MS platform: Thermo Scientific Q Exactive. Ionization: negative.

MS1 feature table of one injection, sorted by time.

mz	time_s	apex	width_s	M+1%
514.647	172	3.5e5	4	-
486.254	172	2.2e5	5	-
404.273	172	2.1e5	6	-
641.407	172	1.7e5	2	-
570.309	172	1.4e5	3	-
304.236	172	1.3e5	3	-
135.012	172	1.2e5	2	-
429.284	172	1.2e5	3	-
95.980	172	1.2e5	7	-
264.631	172	1.1e5	4	-
626.386	172	4.4e5	4	48
136.040	172	3.0e5	6	-
513.920	172	2.8e5	5	-
313.238	172	2.2e5	7	-
343.131	172	1.6e5	4	-
927.473	172	1.5e5	3	-
225.113	172	1.5e5	11	-
335.099	172	1.1e5	3	-
334.231	172	1.1e5	3	-
300.986	172	3.7e5	4	-
162.056	172	3.6e5	6	-
315.174	172	2.2e5	5	-
215.014	172	1.8e5	15	-
375.042	172	1.7e5	4	-
301.165	172	1.6e5	6	-
270.207	172	1.2e5	4	-
480.339	172	1.1e5	4	-
140.986	172	9.6e4	3	-
514.656	173	4.3e5	5	26
704.295	173	2.4e5	3	-
270.617	173	2.4e5	5	-
474.758	173	2.0e5	6	-
473.750	173	2.0e5	5	-
373.033	173	1.5e5	4	-
640.904	173	1.4e5	2	-
118.029	173	9.6e4	2	-
513.910	173	4.0e5	3	27
626.888	173	3.2e5	4	-
100.004	173	3.0e5	6	-
271.625	173	2.6e5	7	-
514.666	173	2.6e5	3	-
288.018	173	2.3e5	2	-
485.750	173	1.8e5	4	50
113.060	173	1.5e5	2	-
194.905	173	1.2e5	3	-
309.170	173	9.1e4	3	-
166.040	173	4.5e5	5	-
417.041	173	3.1e5	3	-
513.901	173	3.1e5	4	-
79.957	173	2.5e5	2	-
173.118	173	1.4e5	3	-
263.128	173	1.4e5	5	-
273.029	173	1.4e5	4	-
191.107	173	1.2e5	6	-
211.097	173	8.7e4	3	-
433.010	173	8.3e4	1	-
149.009	174	5.7e5	4	-
209.045	174	2.6e5	4	-
265.144	174	2.4e5	5	-
811.531	174	2.4e5	4	-
227.058	174	1.9e5	4	-
127.040	174	1.7e5	25	-
169.087	174	1.5e5	22	-
460.239	174	1.4e5	5	-
271.119	174	1.3e5	4	-
226.181	174	1.2e5	4	-
487.400	174	1.0e5	5	-
89.015	174	8.5e4	3	-
314.122	174	8.4e4	2	-
405.285	174	6.0e5	4	22
834.528	174	4.2e5	6	52
474.255	174	3.8e5	4	-
260.103	174	3.3e5	5	-
806.496	174	3.0e5	4	-
243.171	174	2.7e5	4	-
485.247	174	2.7e5	7	-
151.040	174	2.5e5	7	-
448.239	174	2.3e5	4	71
338.011	174	2.3e5	5	-
475.264	174	2.0e5	6	-
431.337	174	1.7e5	4	-
271.154	174	1.5e5	6	-
193.123	174	1.3e5	5	-
111.045	174	1.0e5	7	-
223.097	174	1.0e5	8	-
195.102	174	8.8e4	2	-
186.103	174	4.3e5	8	-
340.184	174	1.9e5	4	-
574.268	174	1.7e5	3	-
233.154	174	1.6e5	11	-
518.285	174	1.4e5	4	-
395.244	174	1.3e5	5	-
504.337	174	1.3e5	2	-
267.160	174	1.2e5	7	-
462.194	174	9.4e4	3	-
166.050	174	8.2e4	2	-
167.037	174	3.4e5	4	-
365.196	174	2.1e5	4	-
185.118	174	1.8e5	3	-
281.139	174	1.8e5	6	-
209.118	174	1.7e5	5	-
257.118	174	1.3e5	4	-
273.134	174	1.2e5	2	-
317.153	174	1.2e5	4	-
286.202	174	1.2e5	5	-
107.050	174	9.6e4	3	-
782.496	174	9.6e4	4	-
810.529	175	4.3e5	5	-
211.133	175	2.6e5	6	-
327.181	175	2.4e5	7	-
226.061	175	2.3e5	5	-
301.005	175	1.1e5	3	-
112.985	175	1.1e5	5	-
141.055	175	9.4e4	3	-
203.093	175	8.9e4	6	-
836.535	175	8.5e4	3	-
201.113	175	8.3e4	2	-
241.039	175	6.1e5	4	-
409.272	175	4.3e5	3	24
421.154	175	3.2e5	3	-
224.027	175	2.6e5	4	-
909.547	175	2.0e5	3	54
352.212	175	1.9e5	6	-
183.102	175	1.4e5	9	-
788.521	175	1.3e5	2	-
287.150	175	1.3e5	10	-
285.170	175	1.2e5	6	-
423.152	175	1.1e5	2	-
468.317	175	1.1e5	3	-
807.499	175	1.1e5	4	77
882.519	175	1.1e5	2	-
221.104	175	1.1e5	4	-
361.187	175	9.1e4	6	-
121.072	175	9.0e4	10	-
127.076	175	8.9e4	4	-
250.001	175	8.6e4	4	-
96.009	175	8.5e4	3	-
250.144	175	8.2e4	2	-
97.066	175	8.1e4	3	-
883.532	175	6.2e5	4	59
135.045	175	4.2e5	7	-
206.082	175	2.9e5	7	-
479.373	175	2.7e5	4	-
475.765	175	1.6e5	4	-
786.506	175	1.3e5	3	-
269.139	175	1.2e5	6	-
242.038	175	9.2e4	2	-
141.092	175	9.1e4	6	-
328.168	175	8.9e4	2	-
397.280	175	8.4e4	2	-
205.123	175	8.1e4	2	-
403.233	175	8.0e4	3	-
181.087	175	7.6e4	2	-
136.891	176	5.3e5	3	-
381.241	176	2.4e5	3	-
135.894	176	2.3e5	2	-
766.538	176	2.3e5	4	-
225.007	176	2.1e5	12	-
217.061	176	1.9e5	4	-
194.057	176	1.3e5	6	-
218.082	176	1.1e5	4	-
299.186	176	1.0e5	7	-
153.092	176	9.4e4	4	-
467.314	176	3.8e5	3	-
365.015	176	2.1e5	2	-
407.256	176	2.1e5	4	37
881.516	176	2.1e5	3	-
738.507	176	1.8e5	3	54
436.215	176	1.6e5	7	-
300.025	176	1.5e5	5	-
469.311	176	1.5e5	2	-
427.031	176	1.4e5	2	-
130.066	176	1.1e5	5	-
132.900	176	1.1e5	2	-
341.151	176	1.0e5	2	-
790.537	176	1.0e5	2	-
299.150	176	8.9e4	6	-
243.124	176	8.6e4	13	-
762.507	176	3.8e5	3	43
764.522	176	2.2e5	3	48
410.220	176	1.7e5	3	-
325.165	176	1.5e5	8	-
277.015	176	1.5e5	3	-
365.470	176	1.3e5	3	-
207.139	176	9.6e4	4	-
283.050	176	8.0e4	4	-
421.309	176	7.5e4	2	-
192.066	177	6.6e5	7	13
337.215	177	3.9e5	3	-
101.060	177	3.6e5	63	-
267.113	177	1.6e5	3	-
365.027	177	1.5e5	3	-
301.023	177	1.2e5	3	-
437.267	177	1.2e5	7	-
767.541	177	1.1e5	3	-
901.543	177	9.9e4	6	-
83.025	177	8.8e4	6	-
189.067	177	8.0e4	3	-
412.216	177	3.0e5	6	-
408.184	177	2.2e5	6	-
303.137	177	1.7e5	3	-
301.121	177	1.6e5	4	-
255.103	177	1.4e5	9	-
339.211	177	1.2e5	3	-
373.259	177	8.7e4	2	-
160.043	177	5.8e5	11	-
353.013	177	3.3e5	3	-
99.045	177	1.5e5	4	-
355.010	177	1.4e5	4	-
427.169	177	1.2e5	4	-
344.150	177	1.2e5	3	-
318.134	177	1.1e5	2	-
297.170	177	9.9e4	12	-
504.242	177	9.1e4	4	-
305.160	177	9.0e4	6	-
833.517	177	8.0e4	2	-
228.044	177	7.8e4	3	-
331.142	178	5.7e5	3	32
530.279	178	4.8e5	7	28
340.174	178	3.4e5	4	37
933.532	178	2.6e5	5	56
332.150	178	2.3e5	3	-
411.204	178	2.3e5	6	-
354.134	178	1.9e5	3	-
166.062	178	1.8e5	13	-
645.304	178	1.7e5	4	-
917.537	178	1.6e5	6	65
931.516	178	1.6e5	4	50
935.546	178	1.5e5	5	-
949.526	178	1.5e5	5	-
326.158	178	1.4e5	2	-
384.185	178	1.2e5	5	-
864.529	178	1.2e5	9	-
343.141	178	1.1e5	3	-
622.305	178	1.0e5	4	-
319.132	178	8.8e4	4	-
189.113	178	8.7e4	10	-
369.228	178	8.4e4	5	-
333.165	178	8.3e4	3	-
434.199	178	7.9e4	3	-
329.233	178	7.7e4	6	-
420.287	178	7.6e4	2	-
595.288	178	4.8e5	4	-
544.267	178	4.5e5	5	35
399.679	178	2.9e5	3	71
285.207	178	2.8e5	4	-
888.573	178	2.2e5	39	-
951.541	178	1.7e5	5	45
502.282	178	1.6e5	4	-
342.134	178	1.5e5	3	-
496.267	178	1.3e5	5	-
274.202	178	1.3e5	4	-
229.155	178	1.1e5	7	-
185.154	178	9.5e4	58	-
362.169	178	8.0e4	3	-
594.341	178	7.9e4	3	-
413.219	178	7.9e4	3	-
245.139	178	1.2e5	10	-
812.542	178	9.0e4	4	-
606.376	178	8.9e4	3	-
199.097	178	8.6e4	24	-
537.664	178	8.2e4	3	-
354.190	178	8.0e4	3	-
329.248	178	7.9e4	16	-
643.288	178	3.4e5	5	37
663.291	178	3.0e5	5	-
257.175	178	2.3e5	5	-
620.334	178	2.0e5	4	-
99.008	178	2.0e5	3	-
628.362	178	1.8e5	5	-
367.212	178	1.6e5	7	-
597.304	178	1.5e5	5	-
695.370	178	1.3e5	4	-
278.152	178	1.1e5	4	-
409.235	178	9.5e4	5	-
504.309	178	9.2e4	4	-
708.445	178	8.8e4	4	-
524.656	178	8.2e4	2	-
602.304	179	6.7e5	5	37
632.300	179	4.3e5	5	38
478.294	179	4.1e5	4	33
697.356	179	3.3e5	5	36
568.361	179	3.3e5	5	34
508.340	179	3.2e5	5	35
662.278	179	3.0e5	5	-
571.288	179	2.9e5	5	33
634.316	179	2.4e5	4	-
243.179	179	1.8e5	6	-
596.291	179	1.7e5	4	-
814.516	179	1.3e5	14	61
200.050	179	1.2e5	14	-
426.195	179	1.0e5	4	-
800.364	179	1.0e5	6	-
814.558	179	8.8e4	40	-
665.306	179	8.8e4	3	-
540.330	179	8.6e4	6	-
315.181	179	7.8e4	2	-
936.549	179	7.7e4	3	-
779.464	179	7.7e4	3	-
877.505	179	7.6e4	3	-
556.320	179	5.8e5	5	31
568.267	179	5.4e5	6	37
584.356	179	5.0e5	5	30
464.301	179	4.7e5	7	28
174.056	179	3.3e5	21	-
462.285	179	2.4e5	7	-
604.323	179	2.3e5	5	38
723.401	179	2.2e5	4	-
680.414	179	1.9e5	4	-
285.126	179	1.7e5	6	-
528.309	179	1.4e5	6	-
608.300	179	1.2e5	4	-
751.432	179	1.2e5	4	-
606.284	179	1.0e5	4	-
596.392	179	1.0e5	4	-
725.387	179	9.9e4	3	-
598.372	179	9.3e4	3	-
737.385	179	9.3e4	6	-
173.118	179	9.2e4	8	-
525.664	179	9.0e4	6	-
684.403	179	8.5e4	3	-
498.263	179	2.0e5	5	-
681.354	179	1.9e5	5	-
214.181	179	1.9e5	4	-
544.316	179	1.5e5	5	-
652.383	179	1.2e5	3	-
580.321	179	1.1e5	4	-
485.091	179	1.1e5	7	-
656.369	179	1.0e5	5	-
243.160	179	9.3e4	5	-
664.294	179	8.6e4	4	-
309.101	179	8.4e4	8	-
440.163	179	8.2e4	5	-
636.387	179	7.8e4	3	-
604.297	180	1.6e5	5	-
482.315	180	1.2e5	4	-
317.161	180	1.0e5	9	-
231.077	180	8.6e4	3	-
488.091	180	7.6e4	7	-
178.051	180	1.3e5	20	-
143.071	180	1.3e5	34	-
889.577	180	1.3e5	39	-
228.160	180	1.2e5	6	-
319.026	180	1.0e5	11	-
273.170	180	8.8e4	5	-
99.008	180	2.4e5	2	-
185.081	181	1.5e5	22	-
229.144	181	8.4e4	8	-
113.023	181	7.5e4	11	-
294.032	181	2.7e5	10	-
157.087	181	1.9e5	23	-
241.108	181	1.2e5	12	-
466.292	181	8.1e4	5	-
201.113	181	7.8e4	11	-
259.058	181	7.5e4	8	-
255.141	181	2.8e5	8	-
136.040	181	8.9e4	31	-
158.082	182	6.2e5	11	-
99.009	182	3.1e5	19	-
146.028	182	1.8e5	9	-
120.016	182	1.1e5	35	-
96.960	182	9.9e4	14	-
224.165	182	2.3e5	9	-
398.103	182	9.9e4	11	-
296.029	182	8.8e4	8	-
145.087	182	8.0e4	16	-
258.055	182	5.7e5	10	-
261.055	182	2.9e5	25	-
156.001	182	7.5e4	32	-
184.097	183	1.5e5	10	-
187.097	183	1.2e5	14	-
159.066	183	9.4e4	5	-
167.020	183	8.3e4	8	-
164.035	183	8.1e4	17	-
188.075	183	7.9e4	7	-
190.054	183	1.0e5	9	-
94.030	183	9.2e4	49	-
171.066	183	8.6e4	16	-
147.066	183	6.5e5	15	-
96.969	183	5.9e5	26	-
75.008	183	5.2e5	39	-
103.040	183	3.9e5	29	-
98.024	183	3.9e5	35	-
260.044	183	2.3e5	11	-
309.043	183	1.8e5	11	-
131.035	183	1.7e5	17	-
515.101	183	1.5e5	7	-
286.050	183	1.4e5	9	-
117.055	183	1.1e5	16	-
116.972	183	1.0e5	40	-
242.103	183	9.7e4	10	-
95.980	183	9.5e4	32	-
102.027	183	9.4e4	29	-
518.101	183	9.1e4	8	-
144.066	183	8.9e4	17	-
171.056	183	8.1e4	36	-
262.041	183	8.0e4	9	-
278.994	183	8.0e4	6	-
277.122	183	7.6e4	9	-
137.024	184	1.2e5	30	-
